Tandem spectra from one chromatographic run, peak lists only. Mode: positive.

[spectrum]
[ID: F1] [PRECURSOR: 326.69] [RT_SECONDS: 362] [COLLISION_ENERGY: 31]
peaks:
294.75; 100
312.66; 9

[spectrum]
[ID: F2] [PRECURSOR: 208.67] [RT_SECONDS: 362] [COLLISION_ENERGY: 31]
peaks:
99.13; 11
138.29; 7
139.10; 12
148.30; 2
149.11; 6
151.05; 4
153.05; 2
162.06; 3
163.06; 13
164.20; 14
165.12; 20
166.21; 3
167.13; 20
175.14; 3
176.22; 20
177.01; 83
179.03; 100
180.16; 3
181.09; 12
189.08; 14
190.09; 9
191.03; 29
192.14; 4
193.09; 4
194.18; 3
194.99; 20

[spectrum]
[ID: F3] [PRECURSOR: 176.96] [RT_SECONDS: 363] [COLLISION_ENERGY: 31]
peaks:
144.08; 11
144.97; 100

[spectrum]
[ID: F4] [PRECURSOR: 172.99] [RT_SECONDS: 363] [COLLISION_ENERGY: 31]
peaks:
141.07; 100

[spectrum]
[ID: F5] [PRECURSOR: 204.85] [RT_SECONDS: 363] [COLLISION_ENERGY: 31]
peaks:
158.15; 3
159.26; 2
160.93; 100
161.96; 3
170.10; 8
172.12; 4
173.00; 9
177.12; 5
178.93; 26
186.18; 5
187.11; 23
188.14; 2
204.90; 3

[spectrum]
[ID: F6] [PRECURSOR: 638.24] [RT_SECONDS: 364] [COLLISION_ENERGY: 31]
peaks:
351.21; 32
353.33; 43
457.18; 35
479.17; 32
480.48; 29
481.25; 23
495.55; 35
547.33; 21
563.44; 20
577.06; 67
578.02; 45
579.28; 26
591.02; 79
593.02; 27
594.17; 37
595.20; 26
601.05; 27
603.33; 20
604.60; 31
605.41; 93
607.10; 93
608.17; 24
614.57; 20
619.23; 100
620.26; 30
621.40; 45
622.32; 28
623.47; 42

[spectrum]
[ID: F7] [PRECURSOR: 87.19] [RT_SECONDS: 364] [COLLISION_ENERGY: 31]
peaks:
55.14; 100
57.15; 9
69.13; 49

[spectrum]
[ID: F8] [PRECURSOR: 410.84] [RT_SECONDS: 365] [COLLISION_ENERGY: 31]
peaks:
153.08; 27
154.08; 19
169.21; 11
279.75; 9
320.92; 11
334.88; 11
339.11; 9
347.20; 24
348.87; 61
349.94; 75
350.99; 80
351.87; 37
364.31; 23
365.11; 45
366.14; 12
367.20; 29
368.38; 10
375.29; 10
377.30; 10
378.39; 49
379.11; 100
379.97; 13
381.05; 18
391.25; 11
392.40; 11
393.21; 37
394.17; 25
396.36; 18

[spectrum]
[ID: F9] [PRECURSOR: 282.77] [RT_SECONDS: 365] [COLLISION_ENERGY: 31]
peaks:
152.99; 23
177.02; 18
195.05; 6
207.14; 10
211.15; 8
220.23; 7
222.94; 31
225.03; 7
233.24; 6
236.15; 13
237.04; 39
237.99; 9
239.03; 27
240.13; 7
247.14; 15
249.29; 6
250.03; 55
251.00; 75
253.09; 13
254.06; 9
255.12; 14
264.24; 21
265.08; 100
266.04; 10
266.90; 11
267.92; 12
268.82; 14
282.98; 6

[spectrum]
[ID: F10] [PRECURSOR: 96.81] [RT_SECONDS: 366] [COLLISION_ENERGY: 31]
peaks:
55.04; 100
65.09; 55
68.89; 15
79.07; 28
82.98; 37
97.14; 94

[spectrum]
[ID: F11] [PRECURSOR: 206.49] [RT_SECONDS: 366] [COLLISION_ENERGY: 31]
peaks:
151.11; 4
160.09; 2
161.08; 3
162.01; 3
163.09; 9
173.95; 100
174.95; 12
177.07; 7
178.21; 2
179.03; 6
188.27; 6
189.20; 8
191.31; 9
192.06; 4

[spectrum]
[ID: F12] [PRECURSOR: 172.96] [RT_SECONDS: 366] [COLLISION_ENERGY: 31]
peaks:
140.97; 100

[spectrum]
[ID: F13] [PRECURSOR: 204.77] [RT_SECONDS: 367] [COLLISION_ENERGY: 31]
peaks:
126.05; 2
145.11; 2
149.12; 3
154.03; 2
158.12; 7
159.01; 3
160.03; 9
161.07; 100
162.08; 4
163.16; 2
169.02; 5
170.08; 12
171.97; 17
173.04; 7
176.12; 3
177.06; 5
179.04; 31
186.06; 29
187.11; 44
188.04; 3
205.07; 3

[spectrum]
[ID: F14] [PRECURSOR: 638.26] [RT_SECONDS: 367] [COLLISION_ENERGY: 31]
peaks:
457.21; 50
462.19; 21
474.43; 31
482.89; 19
484.15; 17
485.03; 20
489.17; 16
522.37; 20
523.18; 19
563.65; 27
568.22; 16
577.05; 28
589.34; 23
591.03; 61
591.97; 23
594.08; 17
594.83; 21
603.60; 19
605.13; 100
606.43; 41
607.21; 31
619.21; 100
620.03; 53
621.10; 18
621.85; 44
622.75; 25
624.83; 18
628.32; 19

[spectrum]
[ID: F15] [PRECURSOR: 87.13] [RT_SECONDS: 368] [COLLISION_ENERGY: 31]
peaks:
55.14; 100
57.11; 9
59.11; 2
69.16; 45

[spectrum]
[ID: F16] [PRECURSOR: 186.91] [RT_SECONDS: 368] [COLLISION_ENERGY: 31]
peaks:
88.03; 4
111.05; 11
112.10; 3
113.02; 4
116.13; 4
123.13; 6
126.15; 8
127.17; 13
129.05; 10
130.22; 3
131.16; 3
139.18; 3
140.23; 10
141.02; 14
142.01; 11
143.02; 11
144.09; 8
145.13; 6
151.18; 4
154.17; 18
155.05; 100
157.02; 8
158.19; 7
159.08; 11
168.13; 27
169.07; 46
170.11; 17
172.93; 4

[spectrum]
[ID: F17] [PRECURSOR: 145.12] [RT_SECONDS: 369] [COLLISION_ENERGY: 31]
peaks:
85.07; 100
86.09; 6
100.02; 3
101.05; 22
103.15; 4
127.01; 43

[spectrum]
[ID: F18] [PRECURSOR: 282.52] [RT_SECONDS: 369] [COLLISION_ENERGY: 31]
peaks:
153.07; 55
177.00; 18
207.03; 17
209.17; 9
210.05; 10
211.13; 15
219.15; 10
220.06; 9
222.19; 8
223.05; 37
225.13; 7
235.21; 6
236.02; 20
237.05; 45
238.06; 15
239.03; 29
247.23; 28
249.99; 78
251.04; 86
252.98; 10
254.14; 12
255.04; 22
264.01; 38
265.08; 100
266.05; 24
267.10; 14
267.95; 10
268.93; 13

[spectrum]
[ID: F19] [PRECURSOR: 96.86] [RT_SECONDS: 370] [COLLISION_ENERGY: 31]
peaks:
55.04; 100
66.75; 33
69.29; 25

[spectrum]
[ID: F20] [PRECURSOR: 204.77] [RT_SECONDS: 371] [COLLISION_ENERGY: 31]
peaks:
149.14; 3
158.08; 5
159.12; 4
160.15; 10
161.04; 100
161.98; 3
169.07; 8
170.03; 11
171.88; 14
172.96; 6
176.27; 4
177.14; 5
178.99; 29
186.06; 28
187.07; 48
188.04; 4
205.06; 3

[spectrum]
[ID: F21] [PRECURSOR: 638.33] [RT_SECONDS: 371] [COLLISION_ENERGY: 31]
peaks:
339.30; 25
353.17; 22
371.20; 17
457.28; 36
480.67; 15
503.31; 16
519.10; 18
539.15; 17
540.96; 15
556.55; 16
565.48; 23
569.62; 17
577.38; 42
579.35; 26
581.85; 22
583.37; 19
590.74; 20
602.83; 42
605.26; 100
606.63; 57
607.42; 44
608.76; 19
614.36; 20
619.44; 84
620.40; 34
621.38; 18
623.42; 27
638.70; 15

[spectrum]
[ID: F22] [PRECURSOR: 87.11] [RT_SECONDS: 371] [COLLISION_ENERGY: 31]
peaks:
55.17; 100
57.18; 14
69.14; 44

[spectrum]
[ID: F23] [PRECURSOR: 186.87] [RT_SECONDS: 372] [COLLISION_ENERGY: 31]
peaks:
94.99; 4
99.12; 5
110.16; 8
111.11; 12
116.17; 3
123.22; 20
126.16; 7
127.08; 9
129.13; 13
131.14; 4
140.05; 14
141.05; 14
141.96; 10
143.06; 20
144.02; 6
144.99; 5
150.32; 6
151.13; 10
154.25; 19
155.03; 90
156.97; 8
158.05; 8
159.10; 20
168.24; 42
169.05; 100
170.04; 20
173.00; 5
187.20; 4

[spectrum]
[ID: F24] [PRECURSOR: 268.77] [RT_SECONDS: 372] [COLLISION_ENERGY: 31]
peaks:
137.16; 6
180.24; 6
190.90; 10
195.14; 7
205.40; 6
207.11; 8
209.05; 19
211.06; 7
213.22; 6
222.06; 23
223.12; 72
224.06; 19
224.98; 53
225.97; 20
227.12; 6
233.17; 10
235.85; 52
237.03; 100
237.92; 10
239.00; 22
240.06; 17
241.09; 17
250.04; 25
251.09; 90
253.32; 19
254.27; 13
254.94; 8
269.12; 7

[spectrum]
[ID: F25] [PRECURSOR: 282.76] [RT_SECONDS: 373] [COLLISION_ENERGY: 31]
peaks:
153.15; 6
177.04; 14
191.11; 6
200.91; 5
209.16; 9
210.98; 6
218.98; 9
220.01; 7
222.98; 28
225.09; 9
236.15; 14
237.02; 41
238.05; 16
239.10; 31
241.10; 10
247.13; 21
249.98; 58
251.04; 81
252.15; 7
253.00; 19
254.01; 15
255.02; 17
264.09; 31
265.08; 100
266.13; 12
267.18; 19
268.02; 7
268.97; 11

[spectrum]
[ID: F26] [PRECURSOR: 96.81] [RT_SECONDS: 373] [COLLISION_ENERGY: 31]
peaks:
55.13; 55
68.09; 11
69.16; 100
79.14; 13

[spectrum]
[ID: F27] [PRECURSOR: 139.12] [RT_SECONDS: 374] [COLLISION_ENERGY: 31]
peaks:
107.07; 64
121.08; 100
125.00; 13
139.06; 14

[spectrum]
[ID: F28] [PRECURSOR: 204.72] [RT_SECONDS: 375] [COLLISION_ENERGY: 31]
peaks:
126.09; 2
145.11; 2
146.98; 3
149.13; 6
158.11; 5
159.05; 4
160.12; 8
161.04; 100
162.05; 2
169.06; 6
170.13; 12
172.03; 17
173.03; 14
175.07; 5
176.16; 4
177.04; 8
179.06; 27
186.06; 26
187.09; 59
188.08; 3
188.98; 4
189.98; 2
190.95; 2
205.11; 3

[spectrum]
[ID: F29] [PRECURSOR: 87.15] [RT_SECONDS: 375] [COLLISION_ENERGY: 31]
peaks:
55.13; 100
57.15; 11
69.11; 57

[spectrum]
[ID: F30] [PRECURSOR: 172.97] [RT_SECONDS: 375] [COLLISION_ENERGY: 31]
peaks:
140.13; 9
140.97; 100

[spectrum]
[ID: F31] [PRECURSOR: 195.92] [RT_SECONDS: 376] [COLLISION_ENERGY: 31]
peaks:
163.93; 100
178.05; 2

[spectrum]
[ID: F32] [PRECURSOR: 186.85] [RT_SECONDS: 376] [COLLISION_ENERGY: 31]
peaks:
110.18; 5
111.19; 14
112.07; 3
123.08; 9
126.09; 21
127.13; 7
129.03; 4
139.11; 14
140.09; 19
140.97; 21
142.08; 15
143.02; 24
144.10; 6
145.15; 9
151.10; 7
153.98; 49
155.01; 62
156.06; 4
157.10; 9
158.05; 11
159.00; 15
168.28; 60
169.07; 100
170.02; 22
170.89; 4
171.69; 4
172.88; 5
187.07; 18

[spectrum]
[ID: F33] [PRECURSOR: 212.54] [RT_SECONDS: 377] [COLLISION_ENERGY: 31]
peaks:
139.08; 4
146.05; 7
147.05; 3
149.11; 7
150.18; 7
152.24; 4
153.17; 3
156.00; 3
165.12; 3
166.02; 32
167.08; 13
168.03; 10
169.10; 14
170.11; 5
171.15; 4
177.07; 8
180.01; 25
180.95; 33
181.91; 11
182.90; 7
184.08; 12
185.12; 12
194.01; 34
194.99; 100
196.20; 6
197.10; 6
197.98; 3
198.99; 7

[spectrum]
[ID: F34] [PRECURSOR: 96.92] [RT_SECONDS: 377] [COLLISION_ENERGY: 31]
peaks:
55.24; 17
57.02; 3
67.06; 9
69.18; 79
79.21; 100
80.04; 4
97.15; 13

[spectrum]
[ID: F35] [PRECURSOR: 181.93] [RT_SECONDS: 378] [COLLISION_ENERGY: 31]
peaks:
133.17; 24
134.12; 45
135.14; 18
136.07; 3
149.01; 93
149.96; 100
163.03; 2
164.17; 3
167.68; 9

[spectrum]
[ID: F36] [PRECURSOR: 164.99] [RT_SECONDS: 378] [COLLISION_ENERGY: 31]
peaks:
118.01; 20
131.99; 82
132.98; 100
133.97; 46
134.99; 3
149.90; 4
150.98; 2

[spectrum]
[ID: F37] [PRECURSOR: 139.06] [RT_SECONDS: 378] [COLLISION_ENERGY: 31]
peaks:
107.11; 57
121.05; 100
125.11; 12
138.99; 12

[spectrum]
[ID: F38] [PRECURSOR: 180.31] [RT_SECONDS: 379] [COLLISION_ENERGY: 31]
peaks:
105.08; 2
132.25; 3
133.09; 62
134.13; 100
135.10; 20
147.90; 4
149.04; 6
151.04; 5
152.02; 5
153.15; 3
161.05; 4
162.05; 6
163.01; 7

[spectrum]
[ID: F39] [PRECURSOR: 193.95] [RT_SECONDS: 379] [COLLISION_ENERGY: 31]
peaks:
119.07; 4
120.08; 3
121.07; 10
133.12; 4
135.16; 12
136.06; 4
137.06; 5
146.98; 40
147.98; 12
149.05; 76
149.98; 14
151.06; 22
152.15; 6
160.94; 27
161.98; 100
162.94; 16
163.96; 12
165.00; 41
166.08; 18
167.07; 5
175.15; 38
176.26; 17
177.22; 10
178.16; 6
178.94; 11
180.18; 6
183.01; 9
193.92; 3

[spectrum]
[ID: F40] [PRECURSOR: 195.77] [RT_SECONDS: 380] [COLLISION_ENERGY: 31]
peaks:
164.09; 100

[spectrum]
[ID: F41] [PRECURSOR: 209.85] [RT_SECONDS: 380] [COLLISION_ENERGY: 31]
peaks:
139.12; 11
163.10; 5
164.02; 7
165.01; 2
166.06; 2
167.05; 10
177.20; 13
177.92; 100
179.00; 2
179.92; 6
181.03; 3
181.96; 7
191.04; 6
191.98; 9
193.12; 2
195.14; 2

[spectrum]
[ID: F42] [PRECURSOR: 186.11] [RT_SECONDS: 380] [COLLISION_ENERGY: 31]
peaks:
110.04; 35
111.10; 2
123.17; 2
126.18; 5
138.10; 2
139.05; 10
140.11; 4
141.12; 7
142.23; 3
143.07; 7
149.20; 2
153.23; 13
154.01; 100
155.03; 6
157.02; 12
158.12; 5
159.08; 2
167.06; 35
168.09; 13
169.03; 22
170.04; 6
171.27; 3
171.92; 6

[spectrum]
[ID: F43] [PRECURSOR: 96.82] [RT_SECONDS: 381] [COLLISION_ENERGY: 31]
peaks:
55.18; 25
67.11; 7
69.12; 100
79.16; 100
97.16; 8

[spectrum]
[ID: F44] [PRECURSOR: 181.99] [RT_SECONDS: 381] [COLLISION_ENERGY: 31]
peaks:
105.08; 5
133.12; 45
134.13; 100
135.12; 46
136.20; 7
140.13; 2
148.99; 75
149.94; 98
153.10; 2
154.13; 4
162.03; 3
163.08; 8
164.13; 5
166.91; 2
167.87; 6

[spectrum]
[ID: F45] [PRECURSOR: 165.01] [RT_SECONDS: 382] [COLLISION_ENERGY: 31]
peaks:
118.01; 11
131.99; 55
132.99; 100
133.95; 30
134.93; 2
149.91; 3

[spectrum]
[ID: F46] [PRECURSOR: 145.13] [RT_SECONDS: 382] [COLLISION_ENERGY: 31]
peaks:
84.21; 2
85.11; 24
98.33; 3
99.08; 22
101.00; 3
102.06; 2
127.02; 100

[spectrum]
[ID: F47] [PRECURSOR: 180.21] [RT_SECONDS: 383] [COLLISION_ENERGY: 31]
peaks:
105.06; 7
133.07; 65
134.12; 100
135.11; 26
136.16; 2
147.97; 5
149.00; 7
149.98; 3
151.02; 10
152.07; 8
153.20; 3
161.10; 4
162.07; 8
163.09; 8

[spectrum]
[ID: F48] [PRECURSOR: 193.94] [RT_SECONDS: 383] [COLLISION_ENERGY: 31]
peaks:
109.23; 2
121.04; 3
133.32; 2
134.16; 3
135.15; 3
147.04; 28
148.09; 7
148.97; 62
149.99; 5
151.14; 5
152.15; 3
161.03; 11
161.93; 100
162.94; 4
164.07; 3
165.01; 17
166.07; 5
175.07; 17
176.11; 10
177.04; 2
179.14; 3
180.01; 4

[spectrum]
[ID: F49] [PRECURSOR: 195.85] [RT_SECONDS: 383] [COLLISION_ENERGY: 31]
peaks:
164.06; 100

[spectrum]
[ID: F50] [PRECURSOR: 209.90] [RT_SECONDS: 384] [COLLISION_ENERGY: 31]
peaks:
139.18; 3
163.03; 3
163.97; 6
167.10; 4
177.88; 100
179.96; 3
182.05; 3
191.13; 2
192.10; 2

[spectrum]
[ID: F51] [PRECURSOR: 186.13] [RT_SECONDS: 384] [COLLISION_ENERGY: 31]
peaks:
104.12; 5
110.10; 82
111.15; 9
115.10; 4
123.12; 6
125.14; 5
126.11; 11
129.09; 4
138.23; 6
139.09; 20
140.13; 14
141.07; 13
142.02; 7
143.02; 25
144.00; 4
149.22; 8
153.19; 15
153.99; 60
155.08; 6
156.10; 4
157.16; 23
158.06; 11
159.09; 7
167.04; 100
168.07; 33
168.99; 47
170.11; 30
171.90; 4

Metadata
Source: Rattus norvegicus
Acquired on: Thermo Q Exactive Orbitrap
Material: brain tissue
Method: positive mode, reversed phase C18-PFP
This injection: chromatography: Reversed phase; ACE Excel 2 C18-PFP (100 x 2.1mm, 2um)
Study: Cocaine administration and withdrawal
